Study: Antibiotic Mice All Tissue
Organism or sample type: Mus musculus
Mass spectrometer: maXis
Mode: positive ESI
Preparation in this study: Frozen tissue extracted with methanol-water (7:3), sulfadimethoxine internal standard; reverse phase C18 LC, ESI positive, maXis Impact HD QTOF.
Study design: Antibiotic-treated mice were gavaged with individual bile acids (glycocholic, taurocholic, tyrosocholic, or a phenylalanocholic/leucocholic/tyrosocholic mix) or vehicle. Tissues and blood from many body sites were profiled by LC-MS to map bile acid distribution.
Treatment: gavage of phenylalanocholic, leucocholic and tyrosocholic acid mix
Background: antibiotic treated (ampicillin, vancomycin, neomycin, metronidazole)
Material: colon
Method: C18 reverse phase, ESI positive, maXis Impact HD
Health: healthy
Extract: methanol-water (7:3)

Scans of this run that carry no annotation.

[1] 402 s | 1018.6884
strong (>30%): 496.339 522.355 1014.656 1018.691
medium (5-30%): 438.295 497.341 518.321 519.323 1015.670 1016.662

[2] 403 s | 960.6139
strong (>30%): 339.290 480.309
medium (5-30%): 184.073 340.290 462.297 481.312 482.317 522.356
weak (<5%): 308.294 463.298

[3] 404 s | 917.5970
strong (>30%): 339.289 438.299 480.310
medium (5-30%): 340.293 419.255 439.302 462.297 463.301 481.315
weak (<5%): 482.317

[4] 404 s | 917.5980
strong (>30%): 339.288 438.297 480.308
medium (5-30%): 340.293 439.299 462.298 481.311 544.333
weak (<5%): 216.064 419.254

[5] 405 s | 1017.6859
strong (>30%): 184.072 438.298 496.340 522.355 1017.695
medium (5-30%): 104.107 439.299 497.343 518.320 523.362

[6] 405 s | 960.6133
strong (>30%): 339.290 480.309 522.356
medium (5-30%): 184.074 340.293 462.299 463.300 481.312 482.320 523.359

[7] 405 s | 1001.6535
strong (>30%): 184.074 522.355 523.359
medium (5-30%): 438.299 496.336 518.322 519.315 524.362
weak (<5%): 480.310 504.341

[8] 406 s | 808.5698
strong (>30%): 184.075 438.297
medium (5-30%): 198.051 266.283 267.288 284.296 364.267 420.283 439.300
weak (<5%): 285.297

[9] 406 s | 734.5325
strong (>30%): 184.074 266.284 438.298
medium (5-30%): 155.011 267.289 284.293 364.266 420.291 421.295 439.299

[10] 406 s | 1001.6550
strong (>30%): 522.354
medium (5-30%): 104.107 184.073 438.295 523.355 524.360
weak (<5%): 439.296

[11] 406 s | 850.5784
strong (>30%): 339.291 480.302
medium (5-30%): 184.075 216.062 308.293 340.296 342.298 419.243 462.297 523.349

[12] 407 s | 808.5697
strong (>30%): 184.073 438.300
medium (5-30%): 185.078 266.283 267.283 284.295 420.283 439.299 497.326 544.337

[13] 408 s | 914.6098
strong (>30%): 480.309 544.335 545.340
medium (5-30%): 104.107 339.289 438.295 462.299 485.263 486.270
weak (<5%): 522.352

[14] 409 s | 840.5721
strong (>30%): 104.107 485.262 544.337
medium (5-30%): 184.070 485.219 486.271 522.358 523.359 545.340
weak (<5%): 185.060

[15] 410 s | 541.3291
strong (>30%): 104.107 485.264
medium (5-30%): 146.982
weak (<5%): 339.288 486.269 504.347

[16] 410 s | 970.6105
strong (>30%): 522.353
medium (5-30%): 104.106 184.073 523.358
weak (<5%): 504.332 522.251 524.353

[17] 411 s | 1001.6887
strong (>30%): 480.344 522.355
medium (5-30%): 104.106 184.075 481.348 482.356 523.357 1001.688
weak (<5%): 483.365 524.363

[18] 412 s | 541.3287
strong (>30%): 104.107 485.263
medium (5-30%): 146.981 339.295 486.260
weak (<5%): 86.096

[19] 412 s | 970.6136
strong (>30%): 522.355
medium (5-30%): 104.105 184.073 480.349 523.363
weak (<5%): 341.305 365.298 502.323 506.328 544.344

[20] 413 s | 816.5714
strong (>30%): 104.107 184.074 341.306 518.321 544.338 545.346
medium (5-30%): 459.249 485.268 519.325 522.356

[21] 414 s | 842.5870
strong (>30%): 104.107 485.265 544.336
medium (5-30%): 486.268 545.340 546.343
weak (<5%): 184.075

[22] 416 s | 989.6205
strong (>30%): 464.313
medium (5-30%): 310.309 341.301 421.270 446.302 465.320 466.319 522.355 523.359 526.317

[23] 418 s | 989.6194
strong (>30%): 464.311 465.315
medium (5-30%): 310.306 341.306 342.310 421.269 508.304 526.309 527.322
weak (<5%): 446.302

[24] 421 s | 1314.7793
strong (>30%): 510.349 526.314
medium (5-30%): 511.326 523.376 527.326 549.364 786.585 1051.611 1052.622 1053.615

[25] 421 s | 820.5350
strong (>30%): 341.303 421.273
medium (5-30%): 173.020 184.079 260.048 267.269 342.310 354.295 508.308 526.310

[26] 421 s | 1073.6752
strong (>30%): 548.295 548.369
medium (5-30%): 104.110 341.305 526.317 549.300 549.372
weak (<5%): 508.377 550.310 550.373

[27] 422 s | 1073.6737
strong (>30%): 548.295 548.369 549.375
medium (5-30%): 341.300 508.370 549.300
weak (<5%): 104.105 106.054 549.214 550.366

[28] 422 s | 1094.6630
strong (>30%): 341.305 508.303 526.316 527.316
medium (5-30%): 106.050 342.309 421.272 509.315 570.360 571.360

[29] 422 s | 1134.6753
strong (>30%): 341.304 526.314
medium (5-30%): 88.040 342.306 421.269 508.306 509.309 510.360 526.249 527.315

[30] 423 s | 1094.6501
strong (>30%): 341.310 526.314
medium (5-30%): 106.051 260.056 342.308 354.303 421.277 508.303 527.319 570.270

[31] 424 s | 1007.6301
strong (>30%): 341.305 482.322
medium (5-30%): 342.307 480.301 483.325 526.313 548.376
weak (<5%): 343.305 484.325 549.295

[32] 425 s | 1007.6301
strong (>30%): 341.304 482.323
medium (5-30%): 342.311 480.306 483.321 548.366
weak (<5%): 184.076 508.304 527.319 549.384

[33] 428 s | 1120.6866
strong (>30%): 341.307 526.313
medium (5-30%): 106.051 342.311 367.318 421.270 482.319 508.301 509.317 527.323

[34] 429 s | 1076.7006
strong (>30%): 482.323 483.327
medium (5-30%): 341.306 464.314 484.329
weak (<5%): 342.312 482.246

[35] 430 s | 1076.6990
strong (>30%): 482.324
medium (5-30%): 341.304 342.308 464.313 465.318 483.332
weak (<5%): 216.064 313.169 484.323 598.379

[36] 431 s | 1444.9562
strong (>30%): 482.325
medium (5-30%): 483.326 963.640 964.649
weak (<5%): 484.331 965.640

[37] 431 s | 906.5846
strong (>30%): 341.305 482.329
medium (5-30%): 184.074 216.079 342.308 464.272 464.306 465.326 482.247 483.323

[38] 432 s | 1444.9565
strong (>30%): 482.325 963.643 964.641
medium (5-30%): 483.330 965.639 966.655 1444.961
weak (<5%): 963.498 964.563

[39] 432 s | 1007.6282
strong (>30%): 184.073 482.323 524.370
medium (5-30%): 341.302 342.308 464.313 483.326 484.327 525.376 526.284

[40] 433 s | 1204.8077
strong (>30%): 482.325 483.330
medium (5-30%): 464.315 482.277 484.338 546.342 963.639 964.655 965.636
weak (<5%): 526.316

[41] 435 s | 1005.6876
strong (>30%): 184.073 524.370
medium (5-30%): 482.322 525.375 526.375
weak (<5%): 185.078 341.308 464.314 506.357 522.355

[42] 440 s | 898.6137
strong (>30%): 546.352 547.356
medium (5-30%): 104.107 487.279 488.286
weak (<5%): 548.363

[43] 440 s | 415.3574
strong (>30%): 151.075
medium (5-30%): 123.079 144.102 152.080 153.088 173.094 176.082 177.093 191.106 216.148

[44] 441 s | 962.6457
strong (>30%): 524.370 525.375
medium (5-30%): 104.107 184.071
weak (<5%): 506.361 526.379

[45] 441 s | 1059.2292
strong (>30%): 524.368 1047.737
medium (5-30%): 104.110 525.370 526.384 532.373 546.350 547.356 1048.748 1049.738

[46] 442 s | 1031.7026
strong (>30%): 524.371
medium (5-30%): 104.108 525.375 546.354
weak (<5%): 184.072 526.366 547.364

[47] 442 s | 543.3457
strong (>30%): 104.107 487.279
medium (5-30%): 146.983 341.305 488.283
weak (<5%): 86.097

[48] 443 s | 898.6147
strong (>30%): 546.354
medium (5-30%): 104.107 487.280 547.357 548.361
weak (<5%): 488.279

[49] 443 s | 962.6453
strong (>30%): 524.371 525.374
medium (5-30%): 104.108 184.073 526.375
weak (<5%): 506.361

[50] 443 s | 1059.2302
strong (>30%): 524.370 1047.741
medium (5-30%): 104.104 466.324 525.380 546.355 547.348 1048.738 1048.818 1049.721

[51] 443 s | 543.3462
strong (>30%): 104.107 487.279
medium (5-30%): 146.981 488.286
weak (<5%): 341.308

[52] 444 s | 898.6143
strong (>30%): 546.353
medium (5-30%): 104.107 487.279 488.283 547.356
weak (<5%): 548.359

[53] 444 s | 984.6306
strong (>30%): 524.370 546.355
medium (5-30%): 104.108 487.281 547.354
weak (<5%): 184.075 506.364 548.359

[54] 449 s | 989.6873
strong (>30%): 524.372 525.378 550.388 551.389
medium (5-30%): 104.107 184.075 466.327 526.364 550.334 552.388

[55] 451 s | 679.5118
strong (>30%): 351.250
medium (5-30%): 184.073 352.253

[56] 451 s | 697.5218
strong (>30%): 697.520
medium (5-30%): 184.077 279.232 367.260
weak (<5%): 119.089 185.076 213.134 231.201 405.300 622.024

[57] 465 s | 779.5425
strong (>30%): 184.073 401.267
medium (5-30%): 402.269
weak (<5%): 403.277

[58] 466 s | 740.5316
strong (>30%): 184.075
medium (5-30%): 185.075 263.236 335.165 337.271 386.267 411.196 601.525 602.520 740.521

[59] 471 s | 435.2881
strong (>30%): 113.000 169.027
medium (5-30%): 155.008 266.276
weak (<5%): 81.070 114.950 135.116 205.199 251.081 295.054

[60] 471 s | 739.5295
strong (>30%): 184.073 739.531
medium (5-30%): 116.069 185.077 335.152 410.219
weak (<5%): 177.055 377.263 412.211 736.472
